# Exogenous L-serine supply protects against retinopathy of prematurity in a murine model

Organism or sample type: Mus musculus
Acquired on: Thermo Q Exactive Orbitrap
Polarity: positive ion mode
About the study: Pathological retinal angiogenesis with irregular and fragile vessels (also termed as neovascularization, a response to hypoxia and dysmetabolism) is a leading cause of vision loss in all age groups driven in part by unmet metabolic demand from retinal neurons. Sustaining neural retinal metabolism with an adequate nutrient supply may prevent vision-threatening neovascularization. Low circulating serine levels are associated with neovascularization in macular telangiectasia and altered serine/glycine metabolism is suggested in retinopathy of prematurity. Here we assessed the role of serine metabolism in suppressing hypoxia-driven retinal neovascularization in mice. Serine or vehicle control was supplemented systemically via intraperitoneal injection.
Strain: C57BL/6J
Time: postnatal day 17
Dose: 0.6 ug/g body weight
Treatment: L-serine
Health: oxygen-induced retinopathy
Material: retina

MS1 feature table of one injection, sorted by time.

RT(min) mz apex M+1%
12.08 87.268 9.3e4 -
12.08 114.044 9.2e4 -
12.08 67.008 8.0e4 -
12.08 82.334 7.8e4 -
12.10 136.048 2.5e5 -
12.10 78.356 2.4e5 -
12.10 154.058 2.1e5 -
12.10 88.457 1.9e5 -
12.10 69.892 1.7e5 -
12.10 100.645 1.6e5 -
12.10 133.996 1.5e5 -
12.10 91.686 1.2e5 -
12.10 81.116 1.1e5 -
12.10 78.355 9.1e4 -
12.10 84.512 8.8e4 -
12.12 69.892 2.1e5 -
12.12 157.258 1.7e5 -
12.12 462.148 1.5e5 -
12.12 78.326 1.4e5 -
12.12 827.666 1.4e5 -
12.12 82.130 1.1e5 -
12.12 78.388 1.0e5 -
12.12 114.089 9.4e4 -
12.12 85.070 8.9e4 -
12.12 82.541 8.3e4 -
12.12 100.601 8.1e4 -
12.12 78.325 7.0e4 -
12.14 90.040 1.9e5 -
12.14 190.118 1.2e5 -
12.14 84.640 1.1e5 -
12.14 489.737 1.0e5 -
12.14 88.858 1.0e5 -
12.14 83.791 9.1e4 -
12.14 86.600 8.3e4 -
12.14 80.518 7.3e4 -
12.16 324.058 2.4e5 -
12.16 84.675 2.0e5 -
12.16 221.895 1.7e5 -
12.16 684.021 1.3e5 -
12.16 78.359 1.0e5 -
12.16 100.646 1.0e5 -
12.16 235.092 7.6e4 -
12.18 132.098 2.2e5 -
12.18 187.151 1.2e5 -
12.18 91.206 7.8e4 -
12.18 115.482 6.8e4 -
12.18 299.138 5.9e4 -
12.20 84.676 1.8e5 -
12.20 131.047 1.5e5 -
12.20 115.538 9.6e4 -
12.20 187.153 8.8e4 -
12.20 69.012 7.4e4 -
12.20 86.159 6.4e4 -
12.20 79.534 5.6e4 -
12.22 231.097 1.5e5 -
12.22 80.050 1.1e5 -
12.22 78.357 9.0e4 -
12.22 170.092 8.2e4 -
12.22 158.153 6.9e4 -
12.22 112.039 6.5e4 -
12.24 79.042 7.5e4 -
12.24 170.039 5.1e4 -
12.27 168.076 9.7e4 -
12.27 562.153 9.6e4 -
12.27 105.954 6.4e4 -
12.29 235.912 2.2e5 -
12.29 357.212 4.8e4 -
12.29 143.081 4.4e4 -
12.29 428.035 3.9e4 -
12.31 174.087 1.2e5 -
12.31 348.069 4.0e4 -
12.31 217.070 3.8e4 -
12.31 422.035 2.6e4 -
12.33 144.101 2.5e5 -
12.33 130.063 9.6e4 -
12.33 203.102 9.3e4 -
12.33 146.081 5.2e4 -
12.33 82.053 3.9e4 -
12.36 145.985 1.4e5 -
12.36 277.095 1.1e5 -
12.36 280.963 1.1e5 -
12.36 335.072 1.1e5 -
12.36 252.143 6.9e4 -
12.36 218.126 6.7e4 -
12.36 158.080 6.4e4 -
12.36 237.015 5.9e4 -
12.36 667.081 5.7e4 -
12.36 139.122 5.4e4 -
12.36 218.983 5.1e4 -
12.36 347.936 4.6e4 -
12.36 292.006 4.5e4 -
12.36 91.055 2.8e4 -
12.38 276.118 1.4e5 -
12.38 219.004 1.1e5 -
12.38 103.955 8.6e4 -
12.38 262.102 8.4e4 -
12.38 123.055 7.9e4 -
12.38 207.123 5.3e4 -
12.38 216.062 4.9e4 -
12.38 629.046 2.7e4 -
12.40 200.997 1.6e5 -
12.40 170.057 1.6e5 -
12.40 273.036 5.2e4 -
12.40 416.859 4.4e4 -
12.40 123.964 3.9e4 -
12.40 245.562 3.6e4 -
12.43 245.060 2.5e5 -
12.43 176.961 1.8e5 -
12.43 378.070 1.3e5 -
12.43 256.927 1.2e5 -
12.43 264.038 1.2e5 -
12.43 74.061 9.2e4 -
12.43 336.893 7.9e4 -
12.43 203.138 6.6e4 -
12.43 360.059 6.3e4 -
12.43 134.044 5.2e4 -
12.43 163.071 4.7e4 -
12.43 335.062 4.4e4 -
12.43 69.893 4.2e4 -
12.43 538.081 2.4e4 -
12.45 198.027 1.0e5 -
12.45 205.081 7.8e4 -
12.45 125.076 3.7e4 -
12.47 133.082 1.3e5 -
12.47 125.071 7.1e4 -
12.49 332.155 6.2e4 -
12.49 414.116 5.2e4 -
12.49 146.027 4.0e4 -
12.49 223.044 3.6e4 -
12.51 82.066 2.2e5 -
12.51 451.166 1.8e5 -
12.51 269.076 1.3e5 -
12.51 241.081 1.1e5 -
12.51 131.081 5.5e4 -
12.51 188.037 4.7e4 -
12.51 137.045 3.9e4 -
12.51 173.091 3.7e4 -
12.51 84.059 3.5e4 -
12.51 102.128 2.7e4 -
12.53 158.044 1.5e5 -
12.53 190.118 1.3e5 -
12.53 263.086 1.2e5 -
12.53 343.053 1.2e5 -
12.53 631.168 8.9e4 -
12.53 78.357 7.1e4 -
12.53 127.087 5.7e4 -
12.53 245.076 5.4e4 -
12.53 185.055 3.8e4 -
12.53 195.122 2.7e4 -
12.53 69.034 2.6e4 -
12.56 389.178 8.8e4 -
12.56 342.112 7.6e4 -
12.56 136.039 6.7e4 -
12.56 156.101 5.7e4 -
12.56 296.065 5.3e4 -
12.56 166.062 5.0e4 -
12.56 361.086 4.9e4 -
12.56 140.010 4.8e4 -
12.56 157.260 4.8e4 -
12.56 108.056 4.3e4 -
12.56 247.128 3.1e4 -
12.56 80.517 2.6e4 -
12.56 198.123 2.6e4 -
12.56 84.002 2.6e4 -
12.56 115.482 2.5e4 -
12.58 484.115 2.5e5 21
12.58 362.082 1.5e5 -
12.58 360.122 7.9e4 -
12.58 515.211 5.3e4 -
12.58 318.076 4.8e4 -
12.58 177.099 4.4e4 -
12.58 191.065 4.3e4 -
12.58 176.144 3.6e4 -
12.58 91.205 3.4e4 -
12.58 171.076 3.4e4 -
12.58 100.112 3.2e4 -
12.58 78.327 3.2e4 -
12.58 410.139 2.9e4 -
12.58 88.399 2.4e4 -
12.58 121.932 2.4e4 -
12.58 103.123 2.3e4 -
12.61 86.097 2.1e5 -
12.61 284.105 9.3e4 -
12.61 84.675 6.0e4 -
12.61 240.098 5.5e4 -
12.61 256.973 5.0e4 -
12.61 266.122 4.3e4 -
12.61 250.987 3.9e4 -
12.61 347.242 3.8e4 -
12.61 69.893 3.8e4 -
12.61 574.751 3.1e4 -
12.61 83.371 2.9e4 -
12.61 684.001 2.8e4 -
12.61 144.950 2.7e4 -
12.61 187.151 2.5e4 -
12.61 83.791 2.4e4 -
12.63 130.097 7.8e4 -
12.63 217.154 6.9e4 -
12.63 277.138 6.1e4 -
12.63 522.007 5.8e4 -
12.63 291.081 4.6e4 -
12.63 442.041 4.5e4 -
12.63 119.085 4.2e4 -
12.63 629.043 4.1e4 -
12.63 259.186 4.0e4 -
12.63 92.047 3.4e4 -
12.63 81.116 2.4e4 -
12.65 135.030 1.0e5 -
12.65 88.458 4.2e4 -
12.65 115.537 4.0e4 -
12.65 86.822 2.6e4 -
12.67 727.121 1.3e5 24
12.67 546.045 3.6e4 -
12.67 138.599 3.3e4 -
12.67 115.095 2.2e4 -
12.70 93.045 2.1e5 -
12.70 95.061 1.8e5 -
12.70 386.046 1.4e5 -
12.70 147.114 9.7e4 -
12.70 224.094 9.0e4 -
12.70 150.076 7.7e4 -
12.70 106.070 4.9e4 -
12.70 102.071 4.5e4 -
12.70 84.064 3.2e4 -
12.70 402.020 3.0e4 -
12.70 112.087 3.0e4 -
12.70 86.065 2.8e4 -
12.70 88.459 2.6e4 -
12.72 278.124 1.7e5 15
12.72 164.084 1.3e5 -
12.72 334.123 9.2e4 -
12.72 157.073 8.7e4 -
12.72 89.068 8.2e4 -
12.72 316.078 7.2e4 -
12.72 163.061 5.7e4 -
12.72 127.098 5.4e4 -
12.72 162.075 5.0e4 -
12.72 111.068 4.2e4 -
12.72 147.044 3.8e4 -
12.72 136.102 2.9e4 -
12.72 130.077 2.8e4 -
12.72 106.070 2.8e4 -
12.74 405.160 1.4e5 -
12.74 79.043 9.4e4 -
12.74 77.037 3.1e4 -
12.74 82.053 2.8e4 -
12.74 323.143 2.8e4 -
12.76 263.073 4.1e4 -
12.76 84.675 3.1e4 -
12.76 117.076 3.1e4 -
12.76 161.091 2.3e4 -
12.79 156.041 1.5e5 -
12.79 361.181 1.0e5 -
12.79 111.055 9.8e4 -
12.79 156.112 8.4e4 -
12.79 334.034 6.2e4 -
12.79 84.081 5.7e4 -
12.79 117.066 4.7e4 -
12.79 129.102 4.0e4 -
12.79 100.056 4.0e4 -
12.79 110.051 3.8e4 -
12.79 196.039 2.6e4 -
12.79 278.909 2.5e4 -
12.79 316.123 2.2e4 -
12.81 261.036 2.0e5 -
12.81 263.086 5.9e4 -
12.81 91.059 5.5e4 -
12.81 336.068 5.2e4 -
12.81 309.128 4.2e4 -
12.81 249.071 3.5e4 -
12.81 283.018 3.3e4 -
12.81 172.096 3.0e4 -
12.81 192.049 2.6e4 -
12.81 133.996 2.6e4 -
12.81 90.040 2.5e4 -
12.81 172.152 2.4e4 -
12.81 241.030 2.2e4 -
12.83 100.051 1.0e5 -
12.83 90.071 3.0e4 -
12.85 168.065 4.2e4 -
12.85 303.046 2.5e4 -
12.87 119.058 2.5e5 -
12.87 118.038 2.1e5 -
12.87 72.056 1.3e5 -
12.87 103.955 9.2e4 -
12.87 299.084 8.2e4 -
12.87 325.118 4.3e4 -
12.87 125.000 4.3e4 -
12.87 73.040 3.5e4 -
12.87 278.098 3.3e4 -
12.87 96.081 2.2e4 -
12.90 260.075 1.1e5 -
12.90 238.044 8.7e4 -
12.90 444.030 6.9e4 -
12.90 123.964 4.8e4 -
12.90 214.070 4.7e4 -
12.90 590.088 4.3e4 -
12.90 346.040 3.4e4 -
12.90 149.063 2.8e4 -
12.90 125.076 2.7e4 -
12.90 88.112 2.7e4 -
12.90 173.020 2.7e4 -
12.90 124.016 2.6e4 -
12.90 132.964 2.5e4 -
12.90 130.023 2.4e4 -
12.90 294.039 2.2e4 -
12.90 431.117 2.2e4 -
12.92 198.052 1.8e5 -
12.92 160.169 1.7e5 -
12.92 160.095 1.1e5 -
12.92 238.037 9.9e4 -
12.92 250.987 3.0e4 -
12.92 218.974 2.6e4 -
12.92 135.022 2.3e4 -
12.94 336.139 1.2e5 14
12.94 164.091 5.7e4 -
12.94 127.039 3.0e4 -
12.94 329.004 3.0e4 -
12.94 146.027 2.4e4 -
12.94 128.107 2.3e4 -
12.97 176.961 1.2e5 -
12.97 136.061 1.0e5 -
12.97 192.032 7.4e4 -
12.97 132.066 6.8e4 -
12.97 350.154 5.9e4 18
12.97 147.011 5.7e4 -
12.97 197.988 5.3e4 -
12.97 204.086 3.9e4 -
12.97 138.055 3.6e4 -
12.97 384.113 2.3e4 -
12.97 291.070 2.2e4 -
12.99 508.001 4.5e4 -
13.01 248.075 1.2e5 -
13.01 161.130 1.1e5 -
13.01 131.081 1.1e5 -
13.01 360.148 3.7e4 -
13.03 241.128 2.0e5 10
13.03 108.056 1.0e5 -
13.03 101.060 8.0e4 -
13.03 338.075 4.3e4 -
13.03 84.056 2.5e4 -
13.03 190.060 2.4e4 -
13.03 74.072 2.3e4 -
13.03 210.096 2.2e4 -
13.05 130.061 2.1e5 -
13.05 164.008 1.8e5 -
13.05 220.003 1.5e5 -
13.05 121.966 1.0e5 -
13.05 213.122 4.7e4 -
13.05 89.068 3.9e4 -
13.05 116.064 3.7e4 -
13.05 482.197 3.4e4 -
13.05 203.138 3.2e4 -
13.05 264.070 2.8e4 -
13.08 424.063 1.8e5 -
13.08 244.039 9.4e4 -
13.08 81.045 6.9e4 -
13.08 367.047 6.9e4 -
13.08 466.019 6.6e4 -
13.08 133.097 3.5e4 -
13.08 120.966 3.5e4 -
13.08 220.999 3.1e4 -
13.08 243.025 2.8e4 -
13.08 179.981 2.6e4 -
13.10 116.071 2.3e5 5
13.10 343.011 1.4e5 -
13.10 261.036 1.3e5 -
13.10 114.055 8.5e4 -
13.10 565.082 5.1e4 -
13.10 97.076 3.4e4 -
13.10 141.065 3.4e4 -
13.10 266.122 2.7e4 -
13.10 589.028 2.5e4 -
13.10 158.092 2.2e4 -
13.12 86.046 2.5e5 -
13.12 70.066 1.9e5 -
13.12 115.087 1.4e5 -
13.12 308.090 1.0e5 -
13.12 141.996 6.3e4 -
13.12 142.056 6.0e4 -
13.12 177.099 4.9e4 -
13.15 372.544 8.0e4 -
13.15 355.017 7.8e4 -
13.15 87.057 7.6e4 -
13.15 105.954 5.2e4 -
13.15 249.071 4.7e4 -
13.15 160.073 3.7e4 -
13.15 186.184 2.7e4 -
13.15 187.153 2.5e4 -
13.17 744.081 1.4e5 18
13.17 389.130 1.2e5 -
13.17 84.677 5.9e4 -
13.17 78.357 5.1e4 -
13.17 100.645 4.7e4 -
13.17 133.996 4.4e4 -
13.17 157.258 4.0e4 -
13.17 78.355 3.5e4 -
13.17 78.326 3.1e4 -
13.17 67.768 3.0e4 -
13.17 121.935 2.6e4 -
